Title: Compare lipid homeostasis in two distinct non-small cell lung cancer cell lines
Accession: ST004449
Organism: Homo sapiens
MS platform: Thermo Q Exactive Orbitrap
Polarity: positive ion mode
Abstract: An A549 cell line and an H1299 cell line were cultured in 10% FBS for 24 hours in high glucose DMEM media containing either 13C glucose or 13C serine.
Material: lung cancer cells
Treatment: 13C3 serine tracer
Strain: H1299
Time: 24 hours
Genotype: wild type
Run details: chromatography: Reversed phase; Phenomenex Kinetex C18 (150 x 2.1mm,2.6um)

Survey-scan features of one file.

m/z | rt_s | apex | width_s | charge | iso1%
376.3055 | 488 | 2.2e5 | 5 | 1 | 20
339.2504 | 488 | 2.2e5 | 5 | 1 | 19
317.1852 | 488 | 1.7e5 | 5 | - | -
355.2155 | 488 | 2.1e5 | 7 | 1 | 21
377.1972 | 488 | 1.7e5 | 7 | 1 | 15
537.1493 | 489 | 1.8e5 | 6 | 1 | 35
554.1760 | 489 | 1.1e6 | 6 | 1 | 41
303.2317 | 489 | 4.5e5 | 6 | 1 | 19
373.0979 | 489 | 3.1e5 | 6 | 1 | 16
431.3155 | 489 | 2.7e5 | 6 | 1 | 31
383.2142 | 489 | 1.7e5 | 7 | - | -
372.1001 | 490 | 4.0e5 | 6 | 1 | 10
355.0698 | 490 | 2.5e5 | 7 | 1 | 22
506.3605 | 490 | 1.8e5 | 15 | 1 | 33
556.3398 | 490 | 1.6e5 | 5 | 1 | 36
540.4471 | 490 | 6.2e5 | 5 | 1 | 27
688.4997 | 492 | 8.9e5 | 6 | 1 | 39
693.4549 | 492 | 5.3e5 | 6 | 1 | 38
536.3712 | 492 | 2.4e5 | 6 | 1 | 17
601.4396 | 492 | 1.7e5 | 6 | 2 | 53
346.2165 | 493 | 4.7e5 | 6 | 1 | 30
351.1718 | 493 | 1.5e5 | 6 | 1 | 27
508.3763 | 493 | 5.4e5 | 6 | 1 | 26
300.2896 | 493 | 4.4e5 | 6 | 1 | 19
255.2319 | 493 | 2.7e5 | 6 | 1 | 17
289.2736 | 494 | 2.5e5 | 6 | 1 | 19
425.2660 | 494 | 2.2e5 | 5 | 1 | 25
293.1747 | 495 | 1.9e5 | 159 | - | -
271.2056 | 495 | 1.0e6 | 10 | 1 | 19
335.2215 | 495 | 5.3e5 | 14 | 1 | 20
379.2840 | 496 | 3.1e5 | 6 | 1 | 25
401.2661 | 496 | 3.0e5 | 6 | 1 | 24
579.4263 | 496 | 1.8e5 | 6 | 2 | 64
263.2369 | 496 | 1.8e5 | 6 | 1 | 24
546.3532 | 496 | 7.2e5 | 5 | 1 | 28
523.3607 | 496 | 4.8e5 | 6 | - | -
377.2661 | 496 | 4.1e5 | 5 | 1 | 23
355.2842 | 496 | 2.6e5 | 6 | 1 | 19
496.4208 | 497 | 5.6e5 | 6 | 1 | 26
518.4053 | 497 | 4.5e5 | 6 | 1 | 32
483.3679 | 497 | 3.8e5 | 6 | 1 | 23
598.3868 | 497 | 3.4e5 | 6 | 1 | 30
428.3734 | 497 | 3.1e5 | 6 | 1 | 26
358.2774 | 498 | 4.2e5 | 8 | - | -
353.3413 | 498 | 2.2e5 | 7 | 1 | 24
464.3136 | 499 | 2.7e5 | 6 | 1 | 27
557.4135 | 499 | 1.4e5 | 6 | 2 | 55
305.2474 | 501 | 4.2e5 | 7 | 1 | 22
684.3963 | 502 | 4.6e5 | 21 | - | -
400.3784 | 502 | 3.1e5 | 8 | 1 | 24
730.5677 | 502 | 1.7e5 | 6 | 1 | 31
556.3398 | 503 | 3.5e5 | 6 | 1 | 32
482.3241 | 503 | 2.7e5 | 5 | 1 | 30
626.4052 | 503 | 2.2e5 | 6 | 1 | 35
452.3944 | 504 | 5.7e5 | 5 | 1 | 25
608.3924 | 504 | 1.9e5 | 6 | 1 | 33
659.2872 | 505 | 1.3e6 | 5 | 1 | 31
600.3426 | 505 | 2.4e5 | 5 | 1 | 31
695.3584 | 505 | 2.4e5 | 5 | 1 | 39
311.1641 | 505 | 2.3e5 | 14 | 1 | 20
399.3256 | 505 | 4.6e5 | 6 | 1 | 28
678.4706 | 505 | 3.6e5 | 15 | 1 | 37
622.4078 | 505 | 3.4e5 | 7 | 1 | 35
685.3996 | 505 | 2.0e5 | 18 | - | -
675.2611 | 505 | 1.9e5 | 6 | 1 | 39
439.3181 | 506 | 1.9e5 | 6 | - | -
327.2268 | 506 | 1.7e5 | 6 | 1 | 19
278.2454 | 507 | 9.5e5 | 5 | 1 | 14
686.5410 | 507 | 2.4e5 | 6 | 1 | 39
312.3623 | 507 | 1.6e5 | 23 | - | -
427.3892 | 507 | 1.1e6 | 6 | 1 | 26
449.3711 | 507 | 1.9e5 | 6 | 1 | 26
353.2844 | 507 | 1.5e5 | 36 | - | -
550.3866 | 510 | 2.5e5 | 6 | 1 | 27
369.2401 | 510 | 1.7e5 | 5 | 1 | 24
415.3205 | 511 | 2.2e5 | 6 | - | -
580.3606 | 511 | 1.6e5 | 6 | 1 | 49
315.2528 | 511 | 4.4e5 | 5 | 1 | 16
392.2874 | 511 | 2.8e5 | 89 | - | -
562.3269 | 512 | 4.5e5 | 5 | 1 | 25
604.3116 | 512 | 4.0e5 | 6 | 1 | 30
408.3682 | 512 | 3.6e5 | 6 | 1 | 22
391.3415 | 512 | 2.5e5 | 6 | 1 | 22
631.3305 | 512 | 2.2e5 | 6 | 1 | 28
704.4858 | 512 | 1.7e5 | 13 | - | -
420.3194 | 513 | 1.3e6 | 64 | 1 | 13
642.5149 | 513 | 3.1e5 | 6 | 1 | 37
371.3252 | 513 | 1.6e5 | 24 | - | -
326.3052 | 513 | 1.6e5 | 7 | - | -
327.1742 | 514 | 4.0e5 | 6 | 1 | 23
417.3363 | 515 | 5.5e5 | 6 | 1 | 29
405.2998 | 515 | 2.3e5 | 29 | 1 | 26
343.1691 | 515 | 2.1e5 | 5 | 1 | 25
457.3287 | 515 | 3.6e5 | 5 | 1 | 30
354.3364 | 515 | 2.5e5 | 6 | 1 | 22
336.3259 | 515 | 1.7e5 | 6 | 1 | 26
506.3127 | 518 | 2.3e5 | 5 | 1 | 19
484.3307 | 518 | 9.5e5 | 6 | 1 | 21
504.3060 | 518 | 5.3e5 | 6 | 1 | 32
598.4887 | 519 | 3.5e5 | 6 | 1 | 33
422.2897 | 519 | 1.9e5 | 6 | 1 | 42
526.2878 | 519 | 1.5e5 | 6 | 1 | 37
445.1199 | 519 | 3.6e5 | 6 | 1 | 25
364.3419 | 521 | 2.0e5 | 6 | 1 | 19
369.2401 | 522 | 6.3e5 | 6 | 1 | 19
348.3107 | 522 | 3.9e5 | 6 | 1 | 23
347.3155 | 522 | 2.8e5 | 6 | 1 | 19
285.2211 | 522 | 5.9e5 | 5 | 1 | 21
680.4497 | 522 | 5.2e5 | 6 | 1 | 39
257.2475 | 522 | 3.0e5 | 5 | 1 | 17
399.3255 | 524 | 2.7e5 | 6 | 1 | 30
518.3687 | 524 | 2.1e5 | 6 | 1 | 27
439.3180 | 524 | 1.5e5 | 6 | - | -
550.3868 | 525 | 1.3e6 | 6 | 1 | 30
572.3687 | 525 | 2.6e5 | 6 | 1 | 24
464.3734 | 526 | 1.5e6 | 5 | 1 | 27
282.2791 | 526 | 1.1e6 | 5 | 1 | 19
436.3549 | 526 | 4.7e5 | 6 | 1 | 24
469.3287 | 526 | 4.4e5 | 5 | 1 | 29
429.3362 | 526 | 3.7e5 | 6 | 1 | 27
554.4626 | 526 | 3.4e5 | 6 | 1 | 30
447.3467 | 526 | 2.3e5 | 200 | - | -
304.2609 | 526 | 1.7e5 | 5 | 1 | 17
357.2998 | 528 | 1.1e6 | 6 | 1 | 24
379.2817 | 528 | 1.0e6 | 6 | 1 | 24
339.2893 | 528 | 6.5e5 | 6 | 1 | 22
265.2526 | 528 | 3.2e5 | 6 | 1 | 21
353.2843 | 528 | 1.5e5 | 16 | - | -
355.2841 | 529 | 6.3e5 | 6 | 1 | 22
395.2766 | 529 | 2.1e5 | 8 | 1 | 21
349.2373 | 530 | 1.3e6 | 7 | 1 | 22
543.4183 | 530 | 1.2e6 | 6 | 1 | 28
335.2580 | 530 | 3.1e5 | 5 | 1 | 21
371.2196 | 530 | 2.6e5 | 6 | 1 | 26
565.4000 | 530 | 1.8e5 | 6 | 1 | 33
534.1949 | 531 | 4.9e5 | 5 | 1 | 28
320.1703 | 531 | 4.5e5 | 295 | - | -
303.2892 | 531 | 3.2e5 | 6 | 1 | 24
508.3399 | 531 | 1.7e5 | 5 | 1 | 33
600.4024 | 531 | 1.5e5 | 6 | 1 | 40
510.4365 | 532 | 4.4e5 | 6 | 1 | 23
678.4711 | 535 | 4.9e5 | 16 | 1 | 33
523.3529 | 536 | 2.1e5 | 5 | 1 | 27
706.4655 | 536 | 2.0e5 | 9 | 1 | 73
501.3712 | 537 | 9.9e5 | 6 | 1 | 25
558.3555 | 537 | 2.1e5 | 6 | 1 | 37
431.2618 | 537 | 1.8e5 | 56 | - | -
339.2893 | 539 | 1.4e6 | 4 | 1 | 23
353.3049 | 539 | 3.3e5 | 4 | 1 | 24
395.2557 | 539 | 3.0e5 | 4 | 1 | 25
492.4262 | 539 | 2.6e5 | 43 | - | -
343.1692 | 539 | 1.7e5 | 7 | 1 | 29
303.2168 | 539 | 1.6e5 | 135 | - | -
265.2526 | 539 | 8.3e5 | 4 | 1 | 20
374.3263 | 539 | 5.3e5 | 4 | 1 | 23
321.2274 | 539 | 1.8e5 | 140 | - | -
372.3188 | 540 | 1.2e6 | 387 | 1 | 11
394.3008 | 540 | 1.8e5 | 6 | - | -
508.3774 | 544 | 6.3e5 | 8 | 1 | 29
681.4956 | 544 | 2.0e5 | 6 | 2 | 71
542.4136 | 546 | 4.5e5 | 6 | - | -
623.3595 | 546 | 2.0e5 | 6 | 1 | 33
538.3881 | 546 | 3.9e5 | 6 | 1 | 31
657.2358 | 546 | 1.5e5 | 7 | 1 | 28
510.3924 | 547 | 5.7e5 | 6 | 1 | 27
659.4821 | 548 | 2.9e5 | 6 | 2 | 64
716.5320 | 551 | 4.3e5 | 6 | 1 | 43
721.4872 | 551 | 2.8e5 | 6 | 1 | 45
637.4692 | 551 | 3.1e5 | 6 | 2 | 72
523.3541 | 552 | 1.5e6 | 6 | 1 | 27
545.3359 | 552 | 4.1e5 | 6 | 1 | 26
500.3663 | 552 | 1.7e5 | 5 | - | -
615.4569 | 555 | 2.9e5 | 5 | 2 | 65
635.4982 | 557 | 1.8e5 | 6 | 1 | 37
629.4811 | 557 | 1.6e5 | 5 | 1 | 36
607.4993 | 558 | 2.8e5 | 5 | 1 | 35
593.4441 | 559 | 2.8e5 | 6 | 2 | 64
551.3938 | 559 | 2.3e5 | 5 | 1 | 34
571.4311 | 563 | 2.5e5 | 6 | 2 | 62
549.4182 | 568 | 2.2e5 | 6 | 2 | 58
527.4049 | 571 | 1.9e5 | 6 | 2 | 53
552.4038 | 580 | 4.9e5 | 6 | 1 | 32
656.4071 | 581 | 8.1e5 | 6 | 1 | 35
657.2367 | 582 | 4.4e5 | 6 | 1 | 27
568.1934 | 584 | 3.3e5 | 6 | 1 | 46
578.4199 | 590 | 2.0e5 | 6 | 1 | 32
699.2454 | 597 | 1.8e5 | 5 | 1 | 31
905.4788 | 597 | 8.1e5 | 6 | 2 | 95
1356.8012 | 597 | 1.7e5 | 6 | 1 | 85
927.4602 | 598 | 1.1e6 | 6 | 2 | 98
1153.7218 | 598 | 8.1e5 | 5 | 1 | 67
938.4508 | 598 | 4.6e5 | 6 | 2 | 89
916.4692 | 598 | 4.6e5 | 6 | 2 | 101
1175.7034 | 598 | 3.7e5 | 5 | 1 | 68
949.4420 | 598 | 2.3e5 | 6 | 2 | 100
935.4431 | 598 | 1.6e5 | 6 | 2 | 96
823.6595 | 611 | 1.6e5 | 4 | 1 | 55
536.4085 | 613 | 2.2e5 | 6 | 1 | 29
622.4453 | 614 | 4.3e5 | 6 | 1 | 34
538.4240 | 617 | 2.4e5 | 6 | 1 | 29
